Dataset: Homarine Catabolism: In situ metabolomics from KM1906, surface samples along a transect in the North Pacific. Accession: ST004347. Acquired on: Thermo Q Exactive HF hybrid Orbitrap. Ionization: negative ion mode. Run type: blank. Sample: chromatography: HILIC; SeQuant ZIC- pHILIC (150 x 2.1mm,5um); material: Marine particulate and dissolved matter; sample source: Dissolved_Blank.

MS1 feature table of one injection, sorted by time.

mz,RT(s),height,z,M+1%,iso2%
186.078,1041,1.7e5,-,-,-
189.078,1041,1.5e5,-,-,-
146.071,1041,1.2e5,-,-,-
144.056,1041,1.1e5,-,-,-
133.040,1041,9.0e4,-,-,-
135.055,1041,8.1e4,-,-,-
77.968,1041,6.9e4,-,-,-
414.876,1041,6.6e4,-,-,-
165.077,1041,6.5e4,-,-,-
93.019,1041,6.1e4,-,-,-
98.035,1041,6.0e4,-,-,-
164.046,1042,1.0e5,-,-,-
96.008,1042,9.7e4,-,-,-
166.061,1042,9.1e4,-,-,-
227.035,1042,8.5e4,-,-,-
170.027,1042,6.0e4,-,-,-
228.050,1042,5.9e4,-,-,-
127.050,1042,5.8e4,-,-,-
233.924,1043,8.0e4,-,-,-
283.630,1043,6.9e4,-,-,-
262.908,1044,9.1e4,-,-,-
61.036,1044,8.1e4,-,-,-
74.992,1044,6.6e4,-,-,-
300.904,1044,6.5e4,-,-,-
292.892,1045,1.0e5,-,-,-
78.966,1045,7.5e4,-,-,-
313.931,1045,6.7e4,-,-,-
146.024,1045,6.5e4,-,-,-
237.124,1045,6.3e4,-,-,-
157.086,1045,3.9e4,-,-,-
212.132,1047,1.4e5,-,-,-
227.057,1047,1.4e5,-,-,-
216.089,1047,9.1e4,-,-,-
113.023,1047,4.1e4,-,-,-
175.062,1048,2.1e5,-,-,-
111.019,1048,1.8e5,-,-,-
294.904,1048,1.2e5,-,-,-
110.043,1048,1.0e5,-,-,-
173.083,1048,1.0e5,-,-,-
150.030,1048,9.6e4,-,-,-
72.992,1048,8.8e4,-,-,-
119.024,1048,8.5e4,-,-,-
201.078,1048,6.7e4,-,-,-
76.003,1048,6.4e4,-,-,-
165.018,1048,5.1e4,-,-,-
95.024,1049,2.7e5,-,-,-
458.840,1049,8.9e4,-,-,-
143.070,1049,6.7e4,-,-,-
72.008,1049,6.5e4,-,-,-
180.958,1049,5.6e4,-,-,-
82.040,1050,3.3e5,-,-,-
65.997,1050,3.0e5,-,-,-
107.024,1050,2.9e5,-,-,-
97.040,1050,2.7e5,-,-,-
66.009,1050,2.6e5,-,-,-
111.055,1050,2.6e5,-,-,-
138.066,1050,2.3e5,-,-,-
222.915,1050,1.7e5,-,-,-
177.078,1050,1.4e5,-,-,-
202.073,1050,1.4e5,-,-,-
152.046,1050,1.4e5,-,-,-
134.071,1050,1.3e5,-,-,-
138.030,1050,1.1e5,-,-,-
84.019,1050,1.1e5,-,-,-
166.061,1050,1.1e5,-,-,-
120.019,1050,9.5e4,-,-,-
127.050,1050,9.5e4,-,-,-
98.035,1050,9.0e4,-,-,-
123.019,1050,9.0e4,-,-,-
116.024,1050,8.5e4,-,-,-
108.056,1050,8.2e4,-,-,-
179.057,1050,7.7e4,-,-,-
129.030,1050,7.2e4,-,-,-
161.082,1050,5.9e4,-,-,-
110.024,1050,5.6e4,-,-,-
115.050,1050,5.0e4,-,-,-
127.039,1051,5.2e4,-,-,-
156.954,1052,1.4e5,-,-,-
155.946,1052,1.1e5,-,-,-
165.040,1052,5.6e4,-,-,-
134.972,1053,1.8e5,-,-,-
234.921,1053,7.2e4,-,-,-
113.060,1053,6.1e4,-,-,-
124.014,1053,6.0e4,-,-,-
370.869,1053,6.0e4,-,-,-
249.150,1055,4.2e4,-,-,-
380.863,1056,9.1e4,-,-,-
297.917,1056,6.8e4,-,-,-
141.066,1056,4.0e4,-,-,-
115.039,1057,1.8e5,-,-,-
112.998,1057,6.5e4,-,-,-
257.925,1057,5.4e4,-,-,-
180.958,1057,4.9e4,-,-,-
165.077,1058,5.6e4,-,-,-
63.961,1058,5.1e4,-,-,-
183.102,1059,6.2e4,-,-,-
350.860,1060,6.8e4,-,-,-
61.009,1061,8.1e4,-,-,-
146.024,1061,5.5e4,-,-,-
77.968,1061,5.3e4,-,-,-
